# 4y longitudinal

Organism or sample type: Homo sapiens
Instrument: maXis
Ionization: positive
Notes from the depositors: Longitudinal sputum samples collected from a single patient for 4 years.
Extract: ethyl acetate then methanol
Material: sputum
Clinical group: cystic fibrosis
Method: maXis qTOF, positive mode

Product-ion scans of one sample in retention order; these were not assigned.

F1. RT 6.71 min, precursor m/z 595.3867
mz: [97.1021, 125.0994, 133.0874, 165.0862, 199.0211, 267.2648, 312.9086, 324.8959, 356.8698, 391.1820, 392.8725, 426.4440, 433.8779, 465.2385, 466.2263, 497.2271, 499.3640, 504.8071, 506.2364, 520.8304, 524.2789, 544.4144, 552.1127, 552.2390, 556.8083, 557.8044, 593.4736, 595.3860]
intensity: [37, 40, 35, 48, 41, 35, 35, 43, 52, 41, 51, 59, 34, 37, 35, 35, 35, 41, 41, 40, 45, 32, 33, 35, 36, 37, 59, 1000]

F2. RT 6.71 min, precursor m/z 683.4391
mz: [184.0728, 203.1811, 291.9075, 302.1387, 316.1842, 327.2066, 374.8514, 398.2715, 434.8941, 435.6830, 451.3664, 465.0367, 483.2412, 496.2247, 514.8207, 525.2363, 529.9860, 534.7432, 535.3371, 552.7910, 568.2263, 587.2792, 598.7847, 604.6478, 610.2396, 664.2142, 664.3834, 683.4354]
intensity: [151, 101, 129, 139, 129, 82, 120, 89, 106, 146, 94, 92, 96, 134, 80, 104, 179, 104, 92, 160, 106, 111, 99, 141, 144, 87, 101, 1000]

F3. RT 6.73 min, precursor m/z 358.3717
mz: [102.0909, 106.0866, 118.9247, 163.0240, 163.2044, 214.9115, 222.8998, 233.9044, 242.9294, 254.8884, 256.8813, 262.8324, 288.9094, 290.8951, 290.9529, 296.3241, 297.3391, 302.9211, 312.2805, 312.9157, 314.3425, 329.8977, 334.3698, 335.0034, 340.3608, 341.3604, 350.9335, 358.3703]
intensity: [70, 195, 21, 27, 18, 19, 19, 24, 20, 21, 22, 28, 27, 25, 19, 31, 20, 20, 20, 27, 28, 19, 19, 20, 259, 104, 23, 1000]

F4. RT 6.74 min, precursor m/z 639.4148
mz: [104.1081, 149.1360, 184.0809, 228.9754, 259.1094, 288.0846, 313.2855, 314.0821, 413.1026, 429.3463, 461.2762, 465.2342, 477.2378, 478.2242, 479.1985, 483.1362, 486.1286, 493.2809, 495.2524, 496.1804, 505.3412, 554.1909, 555.3722, 564.9150, 575.0831, 577.9981, 591.9861, 639.4110]
intensity: [122, 159, 264, 98, 112, 103, 135, 156, 144, 139, 103, 130, 125, 127, 152, 122, 100, 122, 103, 135, 110, 110, 100, 100, 125, 147, 108, 1000]

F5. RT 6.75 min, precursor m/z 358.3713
mz: [102.0929, 105.9802, 106.0878, 107.0886, 124.0133, 136.9307, 167.1434, 181.0209, 224.8920, 230.9220, 232.9405, 251.9041, 256.8877, 261.1702, 273.8940, 274.9358, 280.8444, 281.3049, 284.8677, 289.8980, 299.9116, 314.3409, 325.3409, 340.3589, 341.3692, 342.3676, 345.2065, 358.3710]
intensity: [26, 18, 125, 23, 22, 23, 19, 18, 27, 22, 24, 23, 19, 19, 24, 21, 18, 21, 18, 18, 18, 73, 18, 203, 38, 31, 19, 1000]

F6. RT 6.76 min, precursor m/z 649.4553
mz: [184.0755, 229.0627, 291.2279, 384.8469, 461.7636, 464.8093, 465.2342, 466.8539, 469.2608, 480.2054, 504.3530, 507.8004, 508.8145, 512.7501, 512.8042, 517.2756, 520.8441, 521.7983, 522.7944, 528.2281, 536.0188, 548.7182, 563.8323, 586.7632, 592.7660, 617.7650, 629.0797, 649.4508]
intensity: [302, 203, 140, 136, 213, 189, 166, 143, 133, 166, 213, 206, 219, 189, 193, 130, 146, 140, 150, 199, 130, 176, 143, 173, 136, 173, 150, 1000]

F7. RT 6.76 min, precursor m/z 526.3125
mz: [106.0541, 125.0010, 144.0614, 145.0160, 155.0097, 156.0164, 173.0168, 183.0374, 184.0753, 185.0786, 216.9834, 258.1045, 261.1187, 265.2579, 267.2739, 285.2798, 295.0305, 311.6636, 326.8611, 339.2916, 341.3093, 342.3155, 354.2986, 362.7210, 380.8360, 439.4048, 465.2494, 472.7767]
intensity: [52, 41, 41, 38, 87, 40, 69, 38, 1000, 142, 42, 46, 40, 44, 55, 40, 51, 43, 44, 46, 259, 165, 41, 41, 53, 62, 65, 53]

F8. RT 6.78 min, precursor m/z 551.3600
mz: [120.9649, 161.9939, 207.9979, 210.0033, 232.9314, 269.2336, 271.1474, 278.2224, 313.2044, 320.9012, 339.0992, 339.2165, 339.9830, 350.8573, 370.8433, 370.8777, 383.3335, 387.8512, 422.7695, 440.7533, 445.2563, 450.8972, 461.2673, 462.2684, 471.8208, 480.4944, 505.1400, 551.3623]
intensity: [131, 128, 141, 134, 128, 139, 136, 139, 170, 128, 131, 141, 144, 136, 191, 136, 141, 154, 154, 152, 152, 173, 147, 173, 186, 134, 139, 1000]

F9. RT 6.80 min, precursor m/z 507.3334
mz: [121.1050, 124.9990, 181.1602, 187.1476, 214.0750, 240.9328, 243.1311, 256.9770, 263.2068, 335.1928, 354.8725, 367.1884, 367.2875, 372.8734, 379.0012, 380.0014, 381.2016, 393.0303, 402.8441, 412.8316, 434.2096, 435.2096, 440.8243, 448.0407, 450.2466, 487.9514, 505.3427, 507.3359]
intensity: [110, 114, 118, 95, 99, 108, 95, 101, 142, 105, 103, 164, 99, 103, 107, 116, 99, 124, 140, 97, 107, 105, 116, 105, 118, 103, 99, 1000]

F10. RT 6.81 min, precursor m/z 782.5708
mz: [104.1077, 107.9707, 146.9846, 184.0752, 479.3379, 526.3087, 556.8318, 565.1422, 599.5179, 600.4976, 600.5272, 600.7635, 612.3506, 621.6294, 631.8381, 641.5905, 642.5234, 644.8007, 666.7285, 667.7066, 672.6630, 688.7019, 689.1564, 723.4941, 723.5403, 724.5182, 727.1471, 782.5739]
intensity: [116, 127, 219, 1000, 94, 83, 99, 92, 105, 127, 129, 99, 123, 92, 92, 90, 114, 99, 112, 99, 167, 83, 103, 382, 110, 230, 140, 445]

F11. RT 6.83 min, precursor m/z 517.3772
mz: [184.0701, 222.9414, 247.1695, 263.0616, 299.0368, 329.1680, 332.0919, 340.8459, 354.6813, 359.1216, 362.3497, 378.8346, 380.8748, 385.1704, 391.1151, 391.8554, 394.7999, 399.7464, 409.9495, 410.8445, 414.8114, 436.1692, 442.3006, 447.8175, 450.8169, 460.2765, 474.2925, 517.3774]
intensity: [92, 135, 104, 104, 96, 94, 115, 108, 102, 100, 119, 96, 125, 100, 115, 121, 117, 137, 113, 98, 94, 119, 112, 104, 119, 158, 123, 1000]

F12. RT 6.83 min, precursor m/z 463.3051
mz: [111.0425, 135.1139, 145.9907, 197.9836, 266.1208, 273.0843, 292.3327, 292.9081, 298.0911, 298.9955, 312.3210, 312.9262, 322.1324, 339.2232, 352.9032, 362.8234, 363.1912, 369.8551, 373.7079, 382.8739, 392.8606, 395.2112, 396.9223, 397.2078, 401.1802, 424.8262, 434.2013, 463.3047]
intensity: [276, 297, 281, 341, 384, 476, 303, 292, 286, 324, 276, 330, 330, 384, 341, 270, 281, 281, 400, 270, 427, 292, 292, 373, 276, 281, 281, 1000]

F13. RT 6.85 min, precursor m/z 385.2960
mz: [118.9216, 122.9716, 125.0015, 130.9494, 143.0051, 163.0163, 180.0182, 184.0728, 203.0251, 244.8751, 244.9156, 252.2643, 253.1597, 260.9194, 269.1095, 269.2663, 271.3375, 290.9053, 294.9246, 299.9011, 309.9304, 313.2608, 328.9874, 331.8780, 334.8613, 338.9087, 383.3374, 385.2957]
intensity: [79, 64, 70, 65, 83, 140, 91, 76, 72, 95, 65, 64, 64, 64, 70, 70, 72, 69, 80, 77, 70, 77, 64, 90, 64, 70, 77, 1000]

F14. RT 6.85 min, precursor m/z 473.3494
mz: [171.0069, 200.0613, 209.0785, 214.0779, 248.9436, 263.1326, 270.3254, 270.9901, 299.2536, 301.1467, 309.1426, 329.1463, 331.8381, 336.8965, 339.2260, 353.1350, 357.8856, 358.0212, 375.2946, 398.8437, 405.1603, 417.1697, 417.2226, 417.8407, 420.7872, 434.8526, 438.1083, 473.3487]
intensity: [112, 148, 144, 102, 96, 100, 132, 175, 98, 123, 130, 123, 191, 139, 285, 132, 194, 121, 100, 141, 105, 146, 100, 134, 98, 102, 109, 1000]

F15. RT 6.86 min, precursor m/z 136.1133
mz: [88.9536, 97.9905, 113.9725, 116.9323, 120.0787, 121.0900, 122.0728, 122.0948, 122.9672, 124.9726, 132.0814, 133.9590, 133.9808, 134.1014, 136.1146]
intensity: [214, 194, 153, 235, 197, 1000, 51, 167, 37, 163, 136, 201, 221, 170, 850]

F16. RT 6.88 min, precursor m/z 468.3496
mz: [98.9831, 104.1057, 155.0112, 193.0912, 233.1167, 242.0338, 278.8900, 294.3192, 304.1867, 305.9038, 313.3361, 315.9507, 322.9402, 326.8791, 334.8722, 339.2092, 343.1978, 347.1023, 353.8684, 354.8724, 369.8781, 370.8911, 377.3554, 397.8903, 402.1335, 404.1922, 425.3145, 447.8596]
intensity: [430, 444, 348, 437, 437, 407, 400, 1000, 355, 355, 348, 363, 489, 430, 348, 370, 430, 393, 511, 652, 393, 385, 363, 370, 355, 363, 519, 570]

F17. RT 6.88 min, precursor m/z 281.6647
mz: [112.9867, 121.0984, 130.0128, 131.0038, 157.8763, 158.0389, 162.9477, 163.0107, 172.9551, 180.9111, 184.0742, 189.1650, 201.9319, 203.9534, 210.9690, 222.0295, 222.9325, 230.0820, 234.9047, 241.2047, 254.9971, 258.0501, 260.9122, 261.1367, 268.1799, 270.1357, 270.9180, 272.9298]
intensity: [234, 218, 230, 206, 210, 230, 294, 214, 339, 230, 1000, 254, 226, 234, 234, 230, 210, 226, 214, 226, 222, 286, 270, 214, 282, 218, 218, 214]

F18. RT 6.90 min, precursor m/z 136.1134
mz: [106.0641, 107.0730, 116.9307, 120.0830, 121.0884, 133.9745, 134.1010, 136.1145]
intensity: [444, 354, 312, 1000, 646, 479, 472, 556]

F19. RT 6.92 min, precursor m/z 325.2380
mz: [118.9221, 134.9467, 136.9307, 171.9034, 178.8745, 182.9944, 184.0755, 186.2243, 192.8922, 196.9488, 198.9172, 200.9207, 204.9124, 212.9321, 216.9235, 234.9435, 237.8658, 240.9266, 241.1893, 244.9187, 260.9277, 262.9298, 275.9531, 280.9211, 280.9612, 290.8781, 295.0920, 297.1503]
intensity: [256, 266, 208, 275, 237, 401, 275, 1000, 198, 256, 208, 222, 242, 314, 333, 261, 416, 198, 242, 271, 295, 213, 208, 193, 198, 300, 280, 232]

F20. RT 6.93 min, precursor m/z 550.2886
mz: [140.1516, 179.9772, 184.0739, 205.1232, 216.9235, 222.9503, 313.1974, 350.9058, 371.8711, 372.8273, 381.2775, 443.2278, 443.4020, 444.2532, 445.2311, 461.2369, 462.2386, 463.2458, 477.0531, 479.2498, 480.2386, 481.2542, 487.2746, 503.2184, 504.2839, 505.2768, 505.8738, 522.2939]
intensity: [224, 156, 218, 162, 185, 188, 165, 182, 150, 171, 244, 635, 168, 171, 288, 1000, 235, 159, 212, 923, 341, 303, 197, 209, 521, 253, 153, 362]

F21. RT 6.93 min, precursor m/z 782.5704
mz: [146.9869, 184.0735, 315.0104, 331.2148, 375.1828, 454.1953, 478.3363, 483.1450, 504.3472, 510.2968, 540.5300, 577.5148, 578.5389, 589.7415, 599.4993, 600.5245, 601.7591, 621.2771, 622.0115, 650.4883, 653.5018, 670.1927, 699.7346, 718.1644, 723.4960, 724.5020, 725.5200, 782.5801]
intensity: [350, 1000, 211, 148, 230, 183, 189, 148, 155, 139, 164, 136, 227, 186, 470, 196, 145, 145, 196, 148, 145, 158, 164, 151, 454, 230, 259, 726]

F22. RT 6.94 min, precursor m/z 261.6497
mz: [124.9792, 132.9015, 134.9407, 154.9493, 162.9935, 170.9679, 172.9483, 180.0930, 194.9135, 198.9397, 198.9621, 200.9269, 201.1606, 201.9293, 206.9258, 207.9491, 208.9692, 214.9290, 217.9242, 218.0064, 218.9124, 218.9375, 218.9802, 231.9271, 235.0045, 236.9458, 238.9567, 254.9526]
intensity: [516, 271, 346, 403, 490, 384, 296, 271, 352, 321, 327, 314, 352, 308, 308, 396, 465, 390, 799, 415, 377, 314, 453, 302, 403, 1000, 390, 296]

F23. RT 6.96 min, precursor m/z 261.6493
mz: [110.9733, 131.0018, 134.9428, 143.9969, 144.9993, 147.1110, 152.9491, 170.9679, 176.9605, 197.0103, 198.9537, 200.9292, 201.9263, 208.9145, 211.1209, 212.9553, 213.9265, 218.9431, 220.9374, 221.9292, 223.0216, 233.9409, 234.9343, 236.9462, 238.9413, 254.9551, 256.9669, 259.9698]
intensity: [405, 374, 565, 389, 282, 519, 374, 420, 519, 405, 305, 298, 305, 458, 412, 321, 344, 580, 435, 527, 420, 481, 397, 1000, 282, 412, 412, 305]

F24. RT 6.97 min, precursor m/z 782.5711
mz: [104.1057, 119.0832, 125.0015, 146.9824, 184.0753, 280.2644, 350.2015, 393.2828, 421.2445, 504.3530, 572.3612, 578.5246, 578.6203, 599.5067, 622.7861, 623.2629, 639.5483, 650.4731, 662.2153, 711.5377, 721.4822, 723.5013, 723.5633, 724.4980, 724.5693, 734.7283, 740.4956, 782.5687]
intensity: [130, 147, 145, 154, 1000, 120, 110, 115, 108, 125, 127, 123, 110, 223, 108, 108, 159, 135, 123, 113, 142, 245, 216, 272, 140, 108, 115, 473]

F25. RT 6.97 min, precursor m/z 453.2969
mz: [111.1264, 167.0173, 223.9648, 239.2343, 264.1278, 276.1714, 320.1138, 320.8870, 333.8714, 337.1995, 337.2061, 340.2363, 340.8239, 340.9561, 341.2539, 345.8835, 358.1492, 358.2358, 365.0216, 369.9967, 387.1421, 393.8395, 405.8737, 406.7723, 407.1216, 426.3248, 432.8214, 453.2948]
intensity: [238, 238, 238, 267, 267, 271, 286, 291, 295, 271, 248, 257, 238, 267, 267, 248, 233, 252, 281, 381, 295, 257, 267, 248, 386, 281, 276, 1000]

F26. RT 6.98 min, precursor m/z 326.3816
mz: [144.0184, 168.9312, 175.0700, 182.9298, 184.0755, 186.2220, 187.2238, 199.1165, 205.0121, 216.8971, 225.9049, 226.9085, 228.8881, 233.0499, 234.9374, 241.9069, 244.9218, 252.9349, 262.9297, 263.9144, 272.9330, 280.9445, 296.2899, 297.9124, 299.9116, 304.0583, 311.1474, 326.3786]
intensity: [176, 233, 306, 171, 196, 171, 196, 176, 176, 196, 216, 265, 188, 245, 269, 233, 249, 249, 314, 188, 184, 200, 176, 245, 249, 204, 208, 1000]

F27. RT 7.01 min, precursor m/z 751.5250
mz: [138.0555, 164.0063, 184.0738, 185.0800, 186.0853, 308.2998, 372.2319, 389.3124, 452.8178, 465.2170, 468.3516, 504.9029, 570.8386, 571.2428, 598.7798, 607.5606, 609.5270, 611.7499, 622.5079, 624.0582, 634.7129, 643.2653, 648.2822, 651.7224, 694.5377, 707.5244, 748.6251, 751.5230]
intensity: [53, 85, 215, 41, 53, 42, 49, 46, 41, 46, 51, 41, 46, 39, 41, 41, 66, 39, 56, 45, 40, 41, 41, 38, 42, 66, 49, 1000]

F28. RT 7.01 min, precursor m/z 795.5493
mz: [79.0495, 184.0734, 185.0751, 280.1212, 353.3295, 441.2673, 504.3396, 542.7811, 554.3362, 599.5251, 605.5526, 607.2885, 608.5397, 609.8316, 640.1496, 651.5344, 653.7512, 655.5626, 665.7692, 678.7157, 694.6740, 728.7902, 733.5151, 736.5278, 740.6581, 749.5129, 793.5898, 795.5515]
intensity: [71, 319, 74, 99, 81, 81, 95, 83, 69, 67, 86, 125, 85, 76, 95, 85, 69, 76, 116, 120, 69, 78, 97, 104, 76, 74, 69, 1000]

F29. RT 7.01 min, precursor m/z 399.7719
mz: [97.1080, 125.0015, 129.0524, 136.9214, 163.1510, 181.0263, 198.9649, 224.9547, 260.9322, 269.7694, 274.9061, 295.1922, 313.2045, 313.2432, 321.2126, 322.2034, 324.1573, 325.1937, 330.8962, 331.2155, 332.2152, 337.1779, 339.2241, 340.3978, 344.2236, 356.2009, 357.2345, 386.8054]
intensity: [251, 315, 260, 260, 324, 237, 242, 297, 237, 269, 338, 429, 639, 288, 594, 251, 269, 242, 251, 895, 434, 260, 1000, 274, 237, 237, 343, 269]

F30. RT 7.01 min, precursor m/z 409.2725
mz: [123.0356, 125.0015, 184.0755, 197.0801, 239.1290, 247.1226, 274.9222, 278.1793, 296.2179, 312.9298, 313.2037, 324.2648, 327.8874, 331.2232, 333.2535, 337.2020, 339.2231, 344.2383, 347.1320, 355.1908, 355.7503, 357.3700, 359.2065, 364.7859, 367.1998, 370.8820, 384.8820, 409.2693]
intensity: [167, 189, 465, 181, 198, 167, 170, 156, 178, 181, 170, 167, 198, 479, 181, 156, 326, 206, 150, 164, 150, 167, 178, 159, 153, 295, 195, 1000]

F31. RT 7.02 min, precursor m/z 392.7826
mz: [95.0848, 104.1118, 120.0844, 149.0236, 155.0137, 184.0782, 205.0663, 233.1228, 248.9531, 252.1474, 258.0948, 280.2744, 294.9034, 295.8447, 308.8802, 311.7269, 313.2042, 320.9084, 321.2222, 326.6524, 330.9139, 331.2199, 339.2263, 350.3878, 350.8909, 354.8799, 357.2271, 361.2405]
intensity: [351, 298, 293, 529, 340, 340, 366, 278, 445, 429, 278, 325, 288, 293, 335, 330, 456, 283, 356, 403, 314, 293, 1000, 309, 340, 581, 408, 304]

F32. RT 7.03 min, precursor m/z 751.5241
mz: [177.1088, 184.0732, 185.0706, 186.0810, 218.9183, 309.2021, 330.2846, 361.2632, 413.2927, 438.3166, 522.7398, 564.5604, 594.2343, 609.1978, 611.4496, 613.5672, 615.2547, 622.7017, 624.2123, 673.2980, 694.4957, 703.3877, 707.5162, 731.3714, 743.5695, 747.6204, 749.4911, 751.5237]
intensity: [40, 154, 37, 42, 48, 51, 61, 40, 41, 58, 39, 50, 41, 59, 49, 50, 64, 49, 39, 58, 46, 52, 72, 56, 58, 51, 38, 1000]

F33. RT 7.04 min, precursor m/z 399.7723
mz: [95.0848, 150.0536, 181.0287, 194.9430, 196.0979, 220.9371, 251.1182, 256.9292, 270.1716, 279.0097, 283.8944, 286.3173, 313.2068, 314.2174, 319.1901, 321.2123, 322.2185, 323.2329, 331.2189, 332.2141, 339.2226, 340.2106, 340.2361, 363.2708, 375.9002, 376.9002, 378.0448, 387.0520]
intensity: [142, 194, 137, 152, 125, 127, 160, 160, 130, 182, 147, 140, 127, 172, 162, 339, 142, 140, 342, 219, 1000, 150, 125, 155, 140, 132, 130, 127]

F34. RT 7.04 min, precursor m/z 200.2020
mz: [96.9453, 101.9492, 116.9321, 120.9583, 121.0349, 122.9493, 123.9047, 132.9245, 137.9456, 138.9561, 139.9525, 140.9596, 141.0224, 150.9546, 152.9565, 156.9690, 158.9711, 159.9671, 160.9701, 168.9674, 169.9415, 170.9615, 174.9787, 175.9706, 176.9075, 176.9816, 180.9031, 194.9097]
intensity: [152, 125, 268, 128, 108, 1000, 82, 125, 169, 166, 169, 551, 79, 105, 137, 280, 851, 125, 140, 99, 55, 163, 286, 192, 96, 490, 189, 114]

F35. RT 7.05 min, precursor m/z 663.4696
mz: [104.1118, 184.0837, 243.1218, 270.0866, 274.1048, 290.9257, 294.3268, 294.8118, 365.9272, 372.8888, 392.8961, 446.9461, 462.8548, 466.8152, 476.1841, 486.7914, 493.4135, 513.2325, 545.7061, 547.7536, 558.2933, 560.7554, 567.0457, 612.5968, 623.1437, 631.8682, 661.8978, 663.4713]
intensity: [21, 20, 22, 22, 17, 17, 13, 17, 17, 17, 13, 18, 13, 15, 22, 16, 27, 15, 15, 21, 14, 16, 17, 23, 17, 19, 17, 1000]

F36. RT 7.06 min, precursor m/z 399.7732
mz: [123.1145, 163.0163, 240.1025, 264.1925, 277.1479, 286.8867, 295.1941, 312.8879, 313.2091, 320.8906, 320.9797, 321.2122, 322.2060, 322.2360, 322.9085, 323.2175, 331.2156, 335.9001, 339.2221, 340.2235, 351.3576, 357.1781, 357.2349, 359.1920, 362.0050, 367.7683, 368.7460, 375.2985]
intensity: [158, 167, 145, 148, 175, 167, 517, 167, 593, 202, 167, 404, 156, 213, 167, 169, 765, 148, 1000, 492, 208, 161, 309, 145, 191, 213, 224, 194]

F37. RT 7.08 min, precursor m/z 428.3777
mz: [123.1129, 124.9970, 135.1132, 144.0996, 148.0467, 155.1797, 180.9567, 197.0745, 204.9323, 212.1168, 220.9371, 261.1412, 278.0100, 295.1924, 313.2086, 313.8352, 314.2196, 320.8977, 321.2107, 339.2192, 339.2441, 340.2877, 343.2089, 359.8499, 384.8742, 394.1793, 402.1853, 428.3782]
intensity: [293, 288, 345, 278, 298, 278, 351, 283, 298, 304, 278, 283, 283, 314, 733, 278, 304, 330, 345, 1000, 288, 345, 293, 298, 340, 335, 335, 628]

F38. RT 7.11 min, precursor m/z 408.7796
mz: [94.0610, 118.9204, 164.9379, 222.9533, 265.2688, 295.1982, 306.2311, 318.8529, 321.2170, 330.0532, 331.2160, 337.2087, 338.3740, 339.2242, 344.1903, 349.0405, 352.8886, 355.2097, 356.1370, 357.2534, 362.0543, 364.2654, 364.3109, 364.7593, 369.2162, 382.8700, 388.9011, 393.8672]
intensity: [283, 283, 272, 309, 293, 670, 319, 278, 581, 356, 456, 534, 304, 1000, 377, 403, 304, 408, 283, 272, 309, 293, 293, 502, 319, 278, 592, 283]

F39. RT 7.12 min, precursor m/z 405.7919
mz: [135.0069, 184.0741, 185.0760, 242.9232, 253.2515, 258.0821, 262.9518, 264.2755, 279.1660, 295.1980, 297.9055, 302.8899, 319.1914, 320.1459, 321.2176, 321.8610, 331.2171, 332.2294, 337.2014, 338.2189, 339.2184, 344.8701, 355.2495, 359.2612, 364.2590, 373.2657, 373.7694, 373.8772]
intensity: [254, 568, 225, 301, 220, 246, 246, 237, 246, 869, 233, 390, 602, 237, 462, 220, 407, 280, 576, 318, 695, 246, 267, 220, 1000, 301, 297, 259]

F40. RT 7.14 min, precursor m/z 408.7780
mz: [97.1001, 109.0986, 118.0841, 162.9503, 184.0749, 242.9232, 259.0485, 295.1951, 308.9117, 309.0796, 313.1961, 314.2126, 321.2436, 321.3720, 331.2202, 333.2608, 337.2149, 339.2238, 341.2576, 343.8618, 351.3645, 352.8620, 357.2338, 369.9967, 376.3402, 385.8079, 388.2275, 394.7722]
intensity: [353, 549, 392, 333, 641, 359, 379, 1000, 386, 333, 536, 346, 340, 412, 765, 333, 373, 588, 340, 477, 392, 366, 346, 412, 366, 379, 405, 373]

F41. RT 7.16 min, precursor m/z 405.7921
mz: [104.1037, 129.0591, 184.0770, 192.9115, 192.9585, 246.1349, 303.1878, 303.2260, 313.2097, 316.8427, 319.2013, 337.2062, 338.8683, 339.2179, 339.2568, 340.8753, 349.3380, 356.2197, 357.2308, 361.1346, 363.9236, 364.2663, 364.7365, 364.7631, 365.2726, 367.1579, 373.2463, 380.7739]
intensity: [359, 392, 492, 398, 326, 354, 448, 348, 680, 381, 381, 735, 348, 1000, 359, 370, 343, 332, 481, 326, 343, 575, 381, 343, 321, 321, 365, 381]

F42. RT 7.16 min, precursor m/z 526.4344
mz: [89.0587, 133.0880, 147.9837, 177.1114, 184.0782, 204.9865, 224.9249, 284.1963, 297.2327, 310.2002, 311.2737, 313.2044, 318.8297, 321.2182, 333.3225, 337.2022, 341.3214, 346.9243, 358.8350, 380.8787, 414.2360, 419.2576, 424.8139, 438.8376, 443.8128, 478.3624, 481.2352, 481.2745]
intensity: [323, 1000, 329, 271, 276, 465, 241, 329, 259, 247, 300, 247, 271, 253, 329, 424, 318, 294, 282, 365, 259, 276, 300, 388, 271, 259, 376, 259]

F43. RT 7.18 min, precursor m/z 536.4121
mz: [104.1085, 105.1092, 113.0396, 166.0645, 179.1114, 181.0267, 184.0738, 185.0733, 194.9986, 240.9328, 284.0990, 293.1465, 324.8923, 341.3127, 356.1032, 374.0504, 410.8526, 417.1006, 423.8300, 442.0034, 449.2590, 452.8221, 458.9614, 466.8410, 471.1856, 533.4039, 534.3892, 536.4138]
intensity: [1000, 213, 271, 225, 225, 209, 463, 234, 266, 254, 209, 217, 229, 213, 287, 299, 225, 295, 262, 242, 225, 201, 213, 205, 217, 463, 201, 746]

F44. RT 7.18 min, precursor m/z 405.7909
mz: [104.1057, 140.9585, 180.9593, 184.0793, 209.1246, 223.0276, 240.0994, 247.0694, 263.2682, 266.2474, 267.1510, 313.2042, 319.9821, 320.2004, 326.2281, 331.2173, 332.6979, 337.2108, 339.2245, 342.8935, 343.7326, 354.2504, 364.7639, 365.2701, 373.2650, 374.2736, 376.2673, 399.2770]
intensity: [272, 302, 379, 272, 243, 264, 281, 243, 243, 255, 247, 311, 289, 413, 281, 370, 323, 1000, 536, 260, 272, 247, 455, 247, 255, 562, 255, 251]

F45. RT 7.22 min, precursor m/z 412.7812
mz: [139.0065, 155.1797, 156.0164, 272.1577, 295.1946, 298.8991, 305.2463, 307.1373, 310.9170, 313.2100, 315.2294, 321.2127, 322.2239, 322.8687, 323.2399, 331.2152, 339.2221, 340.2278, 353.8871, 357.2343, 358.2321, 362.3989, 363.2309, 370.8883, 372.8868, 388.9030, 394.7722, 409.3372]
intensity: [267, 251, 271, 259, 223, 247, 279, 275, 247, 227, 263, 821, 402, 227, 227, 247, 1000, 343, 227, 594, 319, 267, 287, 386, 243, 366, 223, 239]

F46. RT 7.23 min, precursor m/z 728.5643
mz: [111.1160, 184.0740, 237.1113, 261.2281, 264.2475, 265.2514, 270.9803, 307.3105, 316.1417, 318.8581, 337.2713, 338.2805, 339.2883, 365.3031, 392.2849, 392.3109, 445.7856, 493.2411, 500.8728, 584.7691, 585.5297, 603.5815, 625.7646, 633.7255, 659.7031, 668.4755, 669.5077, 681.1703]
intensity: [368, 1000, 384, 376, 456, 440, 464, 512, 336, 392, 688, 648, 416, 496, 848, 368, 424, 512, 320, 400, 336, 344, 336, 432, 352, 368, 344, 376]

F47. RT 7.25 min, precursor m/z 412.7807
mz: [97.1256, 123.0444, 159.0488, 213.9847, 264.2702, 274.8929, 281.1580, 293.1704, 317.1900, 320.2385, 321.2166, 322.2172, 328.8972, 331.2548, 334.9560, 339.2217, 352.8683, 354.8879, 357.2365, 357.3512, 359.2653, 362.7589, 369.2583, 370.8812, 372.8888, 388.8882, 392.7699, 403.8034]
intensity: [234, 273, 206, 227, 241, 224, 234, 217, 238, 290, 552, 367, 217, 196, 203, 1000, 311, 189, 570, 203, 238, 192, 238, 427, 196, 297, 420, 238]

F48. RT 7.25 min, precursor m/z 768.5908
mz: [111.1180, 121.1050, 125.0037, 146.9802, 184.0750, 186.0818, 288.9263, 307.3012, 356.9901, 362.1906, 388.8866, 429.1030, 436.9052, 512.3130, 563.5202, 580.1437, 585.5316, 589.2969, 599.5106, 628.5357, 692.7346, 700.2927, 707.4774, 709.5197, 710.5134, 711.5202, 766.5757, 768.5942]
intensity: [54, 75, 64, 57, 1000, 70, 79, 61, 82, 57, 61, 70, 70, 70, 82, 79, 55, 65, 55, 55, 67, 64, 64, 171, 68, 83, 89, 180]

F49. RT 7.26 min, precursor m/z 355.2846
mz: [147.1134, 173.0744, 174.0865, 191.1107, 194.9095, 204.9038, 206.9258, 209.9427, 212.9176, 218.9448, 222.1250, 222.9146, 232.9344, 242.9325, 246.8849, 258.8874, 270.9540, 272.8870, 277.8972, 290.9070, 294.9040, 299.1538, 308.9186, 321.8646, 330.3751, 330.9251, 337.1925, 355.2847]
intensity: [136, 183, 142, 183, 175, 127, 107, 192, 145, 127, 115, 127, 133, 154, 177, 157, 145, 246, 148, 177, 169, 104, 127, 160, 213, 112, 118, 1000]

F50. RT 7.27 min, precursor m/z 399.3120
mz: [104.1104, 124.9986, 136.0820, 163.0166, 176.0456, 183.0428, 184.0737, 192.9585, 217.1053, 251.1245, 255.1585, 271.1342, 282.9161, 284.8375, 295.2005, 308.9012, 313.2101, 314.2218, 321.2120, 330.7369, 331.2227, 339.2224, 340.2278, 341.2355, 341.8644, 348.8694, 352.3538, 399.3129]
intensity: [55, 114, 60, 169, 55, 62, 70, 62, 56, 72, 64, 69, 60, 56, 121, 70, 106, 98, 208, 56, 103, 166, 77, 58, 64, 69, 93, 1000]

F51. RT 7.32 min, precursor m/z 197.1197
mz: [107.0874, 109.1007, 114.0894, 116.9321, 122.9517, 125.9355, 131.0018, 138.1748, 138.9529, 140.9624, 152.9491, 154.9517, 154.9691, 156.8677, 156.9670, 157.0622, 157.9614, 158.9706, 159.1342, 162.0066, 170.9653, 174.9725, 176.9810, 181.0557, 192.9889, 195.0403]
intensity: [288, 217, 93, 195, 203, 257, 239, 102, 332, 296, 146, 239, 376, 115, 509, 89, 212, 239, 71, 97, 137, 1000, 642, 234, 199, 53]
